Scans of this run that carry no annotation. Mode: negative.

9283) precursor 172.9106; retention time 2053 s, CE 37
Mz: [75.009,154.948,76.970]
intensity: [100,34,2]

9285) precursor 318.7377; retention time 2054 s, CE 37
Mz: [318.738,126.905,135.404,248.990,55.415,104.389,50.536]
intensity: [100,30,3,3,3,3,3]

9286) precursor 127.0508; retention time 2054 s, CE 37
Mz: [126.905]
intensity: [100]

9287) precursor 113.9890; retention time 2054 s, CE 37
Mz: [98.480,51.370,52.480]
intensity: [100,89,83]

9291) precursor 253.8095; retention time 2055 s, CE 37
Mz: [126.905,253.810,73.521,79.485]
intensity: [100,47,8,7]

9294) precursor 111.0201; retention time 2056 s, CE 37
Mz: [71.620,51.926,107.062,61.266]
intensity: [100,99,95,85]

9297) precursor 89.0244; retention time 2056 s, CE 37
Mz: [89.024,71.014,85.794,72.332,53.187,50.808]
intensity: [100,2,2,2,2,1]

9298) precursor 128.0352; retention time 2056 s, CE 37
Mz: [128.035,52.660,55.863,80.529,89.621,64.455]
intensity: [100,10,9,9,9,8]

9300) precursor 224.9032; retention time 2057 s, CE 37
Mz: [126.905,224.904]
intensity: [100,3]

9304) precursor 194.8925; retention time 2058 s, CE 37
Mz: [126.905,194.893]
intensity: [100,4]

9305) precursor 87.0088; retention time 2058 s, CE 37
Mz: [72.952,78.958]
intensity: [100,66]

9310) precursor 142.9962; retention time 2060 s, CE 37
Mz: [75.009,73.236,116.198,55.479,54.370,73.228]
intensity: [100,4,3,3,3,3]

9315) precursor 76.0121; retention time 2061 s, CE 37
Mz: [76.012,58.944]
intensity: [100,12]

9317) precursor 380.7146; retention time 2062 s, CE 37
Mz: [126.905,380.715]
intensity: [100,12]

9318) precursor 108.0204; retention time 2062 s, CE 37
Mz: [90.010,72.342,72.346,51.395,83.442,71.467,80.305,88.407]
intensity: [100,63,61,56,49,48,47,45]

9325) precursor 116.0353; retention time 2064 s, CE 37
Mz: [89.015,116.033,60.026,56.069]
intensity: [100,30,25,23]

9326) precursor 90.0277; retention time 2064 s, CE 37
Mz: [90.028,67.004,70.304,55.423,51.880,53.134]
intensity: [100,78,75,73,70,69]

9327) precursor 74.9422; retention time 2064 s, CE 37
Mz: [72.993]
intensity: [100]

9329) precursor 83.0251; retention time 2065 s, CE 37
Mz: [83.025,71.642,80.499,80.749,53.185,54.827]
intensity: [100,11,4,4,4,4]

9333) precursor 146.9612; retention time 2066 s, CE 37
Mz: [73.582,91.333,127.971,66.089]
intensity: [100,100,94,83]

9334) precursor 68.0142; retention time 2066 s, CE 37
Mz: [68.014,50.003,65.540]
intensity: [100,81,7]

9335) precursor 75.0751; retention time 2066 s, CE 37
Mz: [72.993]
intensity: [100]

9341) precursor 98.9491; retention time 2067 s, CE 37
Mz: [98.949,82.954,73.071]
intensity: [100,5,2]

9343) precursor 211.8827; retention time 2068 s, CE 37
Mz: [126.905,211.884,69.423,93.270,105.683,158.757,52.506]
intensity: [100,9,8,8,8,7,7]

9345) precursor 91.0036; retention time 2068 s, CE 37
Mz: [58.895]
intensity: [100]

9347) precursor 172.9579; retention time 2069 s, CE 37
Mz: [75.009,154.947,172.959]
intensity: [100,30,4]

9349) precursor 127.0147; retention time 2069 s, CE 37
Mz: [126.905]
intensity: [100]

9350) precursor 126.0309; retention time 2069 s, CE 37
Mz: [126.031,71.689,58.813,82.606]
intensity: [100,83,24,22]

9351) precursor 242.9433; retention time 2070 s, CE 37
Mz: [174.957,146.961,118.966,54.575,55.358,61.499]
intensity: [100,58,12,5,5,5]

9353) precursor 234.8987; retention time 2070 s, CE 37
Mz: [126.905,85.004,234.899,113.580,106.528,53.556,78.745]
intensity: [100,30,4,3,3,3,3]

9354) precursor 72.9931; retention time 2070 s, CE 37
Mz: [72.993,66.552]
intensity: [100,45]

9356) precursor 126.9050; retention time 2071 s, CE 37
Mz: [126.905,127.048]
intensity: [100,1]

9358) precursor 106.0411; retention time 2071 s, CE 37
Mz: [106.041,65.015,52.632,63.332,56.533,68.134,73.755,61.032]
intensity: [100,10,10,9,8,7,7,7]

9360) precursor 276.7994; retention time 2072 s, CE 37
Mz: [126.905,276.800]
intensity: [100,88]

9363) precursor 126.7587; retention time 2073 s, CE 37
Mz: [126.905]
intensity: [100]

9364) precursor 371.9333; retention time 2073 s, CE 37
Mz: [126.905,270.301,291.214,112.053]
intensity: [100,8,7,7]

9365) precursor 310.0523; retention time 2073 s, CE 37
Mz: [102.056,174.078,141.106,75.940,123.110]
intensity: [100,92,44,43,40]

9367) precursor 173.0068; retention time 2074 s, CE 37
Mz: [75.009,154.947]
intensity: [100,28]

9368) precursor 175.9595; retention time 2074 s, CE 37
Mz: [147.965,146.961,72.513,119.661,63.700,91.619,68.024]
intensity: [100,31,21,17,17,16,15]

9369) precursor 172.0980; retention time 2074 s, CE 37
Mz: [172.098,55.351,92.304,52.762,70.681,100.383]
intensity: [100,79,78,73,69,63]

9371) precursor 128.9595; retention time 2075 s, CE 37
Mz: [70.957,57.677,118.261,125.972,85.728,60.303]
intensity: [100,16,16,16,15,15]

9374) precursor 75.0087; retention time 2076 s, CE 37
Mz: [75.009,72.993]
intensity: [100,7]

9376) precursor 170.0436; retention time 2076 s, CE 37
Mz: [102.056,170.047,149.173,135.113]
intensity: [100,7,7,6]

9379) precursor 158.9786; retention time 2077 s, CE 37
Mz: [130.984,102.988,148.975,74.062]
intensity: [100,66,13,11]

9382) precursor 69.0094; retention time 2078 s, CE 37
Mz: [69.009,59.080,50.574]
intensity: [100,5,4]

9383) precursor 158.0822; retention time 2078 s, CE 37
Mz: [67.093]
intensity: [100]

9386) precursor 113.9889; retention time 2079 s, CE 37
Mz: [72.295,86.182,75.936,59.371,55.076,111.495,60.825]
intensity: [100,61,58,58,55,52,50]

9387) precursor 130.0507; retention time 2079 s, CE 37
Mz: [88.040,75.401,75.894,53.377,63.728,65.360]
intensity: [100,97,85,83,77,75]

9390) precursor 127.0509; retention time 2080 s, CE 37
Mz: [126.905]
intensity: [100]

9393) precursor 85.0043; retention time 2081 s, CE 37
Mz: [85.004,57.993,72.814,58.859,83.170]
intensity: [100,4,2,2,2]

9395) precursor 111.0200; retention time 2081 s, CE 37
Mz: [61.122,67.292,50.537,51.396,99.393,101.952,91.400,95.101,82.427]
intensity: [100,92,92,92,91,88,84,83,80]

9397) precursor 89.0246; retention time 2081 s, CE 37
Mz: [89.024,71.848,71.014,59.791,60.254,55.844]
intensity: [100,9,3,2,2,2]

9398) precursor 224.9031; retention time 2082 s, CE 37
Mz: [126.905,224.904]
intensity: [100,3]

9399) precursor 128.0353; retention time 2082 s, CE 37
Mz: [128.035,116.323,112.052,63.199]
intensity: [100,9,9,8]

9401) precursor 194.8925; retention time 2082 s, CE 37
Mz: [126.905,194.892]
intensity: [100,4]

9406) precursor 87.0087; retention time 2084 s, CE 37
Mz: [58.401,56.200]
intensity: [100,84]

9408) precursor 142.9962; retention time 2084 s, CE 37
Mz: [75.009,138.438,80.836,127.393,99.318]
intensity: [100,4,4,4,4]

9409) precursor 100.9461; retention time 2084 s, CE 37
Mz: [100.946,84.903,51.000,84.951]
intensity: [100,3,3,3]

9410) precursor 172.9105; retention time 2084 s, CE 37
Mz: [75.009,154.948]
intensity: [100,39]

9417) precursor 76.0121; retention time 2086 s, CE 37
Mz: [76.012,53.201,55.809,65.408,63.718,51.808,63.345,69.903,52.542,67.697,66.853,59.949,62.631,70.057,58.138,73.522,72.379,67.243]
intensity: [100,7,7,7,7,7,7,7,7,6,6,6,6,6,6,6,6,6]

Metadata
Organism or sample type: Mus musculus
Mass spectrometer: Thermo Q Exactive Plus Orbitrap
Preparation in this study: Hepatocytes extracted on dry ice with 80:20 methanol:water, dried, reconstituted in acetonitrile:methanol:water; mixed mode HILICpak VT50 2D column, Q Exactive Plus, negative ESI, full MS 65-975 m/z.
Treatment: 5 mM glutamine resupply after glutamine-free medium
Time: 60 min after glutamine
Genotype: GLS2 knockout
Material: primary hepatocytes
This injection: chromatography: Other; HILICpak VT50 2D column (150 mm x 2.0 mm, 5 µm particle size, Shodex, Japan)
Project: GLS2KO vs WT mouse hepatocytes
Accession: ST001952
